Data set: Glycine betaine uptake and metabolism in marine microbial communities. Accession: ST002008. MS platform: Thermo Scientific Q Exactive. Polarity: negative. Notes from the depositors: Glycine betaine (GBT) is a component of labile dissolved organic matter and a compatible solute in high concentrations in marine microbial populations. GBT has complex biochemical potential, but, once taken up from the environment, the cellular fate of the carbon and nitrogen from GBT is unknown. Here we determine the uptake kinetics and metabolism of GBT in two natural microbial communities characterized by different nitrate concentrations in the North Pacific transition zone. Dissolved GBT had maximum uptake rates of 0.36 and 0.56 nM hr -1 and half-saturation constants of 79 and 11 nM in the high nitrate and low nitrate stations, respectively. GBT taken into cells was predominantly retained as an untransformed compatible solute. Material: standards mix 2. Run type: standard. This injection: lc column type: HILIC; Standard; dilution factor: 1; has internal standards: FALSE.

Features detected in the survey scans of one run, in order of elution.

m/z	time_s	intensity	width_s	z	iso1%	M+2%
85.0284	1273	1.4e5	8	-	-	-
292.9061	1274	2.3e5	6	-	-	-
133.0398	1274	2.3e5	27	-	-	-
123.0189	1274	1.9e5	14	-	-	-
259.9198	1274	1.7e5	20	-	-	-
205.0728	1274	1.6e5	10	-	-	-
345.8877	1274	1.6e5	5	-	-	-
133.0591	1274	1.5e5	12	-	-	-
98.0349	1274	1.3e5	14	-	-	-
132.0194	1274	9.3e4	7	-	-	-
143.1069	1275	2.9e5	52	-	-	-
143.0703	1275	1.5e5	12	-	-	-
165.0775	1276	1.7e5	8	-	-	-
193.0727	1276	1.2e5	7	-	-	-
61.0047	1277	3.5e5	19	-	-	-
129.0911	1277	1.6e5	26	-	-	-
156.9423	1278	7.8e5	14	-	-	-
120.9713	1278	6.3e5	90	-	-	-
114.9853	1278	2.0e5	10	-	-	-
201.0777	1279	1.3e5	12	-	-	-
222.9148	1280	7.1e5	14	-	-	-
112.9845	1280	3.2e5	63	-	-	-
134.9846	1280	3.1e5	16	-	-	-
160.9641	1280	1.6e5	8	-	-	-
138.0187	1280	1.3e5	21	-	-	-
262.9077	1282	4.6e5	13	-	-	-
220.9504	1282	1.6e5	7	-	-	-
87.0188	1282	1.6e5	11	-	-	-
60.9669	1282	8.0e5	4	-	-	-
266.9294	1282	5.9e5	13	-	-	-
378.8737	1282	4.8e5	11	-	-	-
105.9348	1282	2.1e5	18	-	-	-
88.0031	1282	1.4e5	12	-	-	-
196.9353	1283	1.9e5	12	-	-	-
287.9237	1283	1.7e5	7	-	-	-
288.9201	1283	1.7e5	8	-	-	-
200.9570	1285	5.7e5	14	-	-	-
291.8955	1285	5.6e5	9	-	-	-
394.8512	1285	3.3e5	11	-	-	-
204.9704	1285	2.6e5	10	-	-	-
240.9498	1285	2.5e5	10	-	-	-
101.9878	1285	2.2e5	9	-	-	-
328.8796	1286	5.4e5	11	-	-	-
524.8302	1286	4.4e5	7	-	-	-
247.9309	1286	3.4e5	13	-	-	-
304.9026	1286	3.3e5	6	-	-	-
366.8844	1286	2.9e5	5	-	-	-
372.8937	1287	5.1e5	10	-	-	-
417.8557	1287	4.3e5	6	-	-	-
311.8917	1287	4.3e5	9	-	-	-
337.8884	1287	3.6e5	9	-	-	-
458.8590	1287	3.2e5	10	-	-	-
399.8704	1287	3.0e5	6	-	-	-
250.9398	1287	2.8e5	9	-	-	-
438.8654	1287	2.7e5	9	-	-	-
251.9195	1287	1.9e5	11	-	-	-
190.9544	1288	7.6e5	9	-	-	-
442.8521	1288	5.9e5	5	-	-	-
397.8598	1288	4.7e5	6	-	-	-
315.4020	1288	4.5e5	6	-	-	-
390.3723	1288	4.4e5	8	2	78	-
568.8339	1288	3.7e5	5	-	-	-
452.8533	1288	2.8e5	4	-	-	-
102.9887	1288	2.8e5	11	-	-	-
515.8316	1289	6.6e5	6	-	-	-
296.9194	1289	5.5e5	7	-	-	-
306.9220	1289	4.0e5	10	-	-	-
150.9616	1289	3.8e5	11	-	-	-
332.9013	1289	3.4e5	12	-	-	-
323.8991	1289	3.3e5	5	-	-	-
124.9708	1289	2.8e5	11	-	-	-
84.9895	1289	2.8e5	12	-	-	-
379.8750	1289	2.3e5	6	-	-	-
138.9405	1289	2.2e5	8	-	-	-
207.9528	1289	1.5e5	5	-	-	-
375.8696	1290	6.4e5	3	-	-	-
178.9334	1290	6.0e5	4	-	-	-
825.7297	1290	4.7e5	4	-	-	-
362.8915	1290	4.4e5	7	-	-	-
100.0004	1290	3.8e5	6	-	-	-
522.8071	1290	3.8e5	4	-	-	-
496.3367	1290	3.7e5	6	-	-	-
462.8681	1290	3.1e5	5	-	-	-
463.3505	1290	3.0e5	5	-	-	-
313.9030	1290	3.0e5	4	-	-	-
333.8989	1290	2.9e5	8	-	-	-
468.8556	1290	2.9e5	5	-	-	-
621.8176	1290	2.4e5	4	-	-	-
225.9683	1290	2.3e5	6	-	-	-
182.9308	1290	2.3e5	6	-	-	-
185.9755	1290	2.0e5	9	-	-	-
171.9598	1291	8.5e5	5	-	-	-
192.0775	1291	8.3e5	4	-	-	-
177.9465	1291	7.9e5	4	-	-	-
178.0728	1291	7.9e5	4	-	-	-
93.0447	1291	7.8e5	5	-	-	-
277.9251	1291	6.9e5	5	-	-	-
162.0778	1291	6.6e5	3	-	-	-
243.9191	1291	5.9e5	4	-	-	-
237.9321	1291	5.3e5	5	-	-	-
